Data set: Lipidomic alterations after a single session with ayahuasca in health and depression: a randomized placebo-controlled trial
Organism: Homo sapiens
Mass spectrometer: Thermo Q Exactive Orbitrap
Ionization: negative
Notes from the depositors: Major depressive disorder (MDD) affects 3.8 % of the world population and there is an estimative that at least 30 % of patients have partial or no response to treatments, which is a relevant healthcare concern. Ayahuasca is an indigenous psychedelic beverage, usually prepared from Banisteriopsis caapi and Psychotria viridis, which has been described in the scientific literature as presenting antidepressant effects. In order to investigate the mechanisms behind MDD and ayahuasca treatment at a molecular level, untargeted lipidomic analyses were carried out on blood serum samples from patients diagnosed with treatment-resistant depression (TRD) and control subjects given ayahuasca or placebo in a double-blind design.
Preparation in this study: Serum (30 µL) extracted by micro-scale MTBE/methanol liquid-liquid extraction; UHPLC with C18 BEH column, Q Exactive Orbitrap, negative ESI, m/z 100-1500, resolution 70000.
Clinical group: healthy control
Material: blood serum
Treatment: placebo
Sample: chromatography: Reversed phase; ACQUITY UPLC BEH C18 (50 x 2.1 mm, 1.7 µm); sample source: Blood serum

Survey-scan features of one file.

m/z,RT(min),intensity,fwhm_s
279.9180,2.78,3.4e5,4
146.9733,2.78,8.0e4,8
141.0623,2.79,1.4e5,14
470.8280,2.79,8.1e4,34
125.9001,2.80,8.8e4,7
140.9732,2.82,1.5e5,7
508.8128,2.82,1.1e5,71
312.8989,2.84,3.0e5,91
141.0117,2.84,2.6e5,18
434.8613,2.85,4.5e5,79
311.9017,2.85,4.1e5,151
430.8356,2.85,2.0e5,76
172.9645,2.85,8.0e4,12
372.8652,2.89,1.6e5,76
141.0261,2.89,7.7e4,63
173.0455,2.90,7.8e4,73
141.0612,2.92,1.4e5,19
352.9488,2.92,1.3e5,79
293.9456,2.92,1.2e5,53
125.9001,2.92,8.7e4,5
217.1082,2.94,8.3e4,48
352.8570,2.96,7.8e4,33
494.8281,2.98,1.1e5,75
329.1606,2.99,7.6e4,31
141.0114,3.00,2.7e5,15
453.1983,3.00,1.1e5,5
131.0615,3.01,8.2e4,36
437.2221,3.03,1.1e5,5
125.9001,3.04,9.3e4,7
274.8795,3.04,9.3e4,21
141.0921,3.04,8.7e4,33
452.8730,3.04,8.6e4,77
524.2785,3.05,2.3e5,6
371.8683,3.08,2.2e5,82
348.2756,3.09,9.6e4,20
149.0095,3.11,8.0e4,4
315.9274,3.13,4.1e5,165
141.0113,3.13,2.8e5,16
348.1738,3.13,1.2e5,4
271.1189,3.13,7.6e4,105
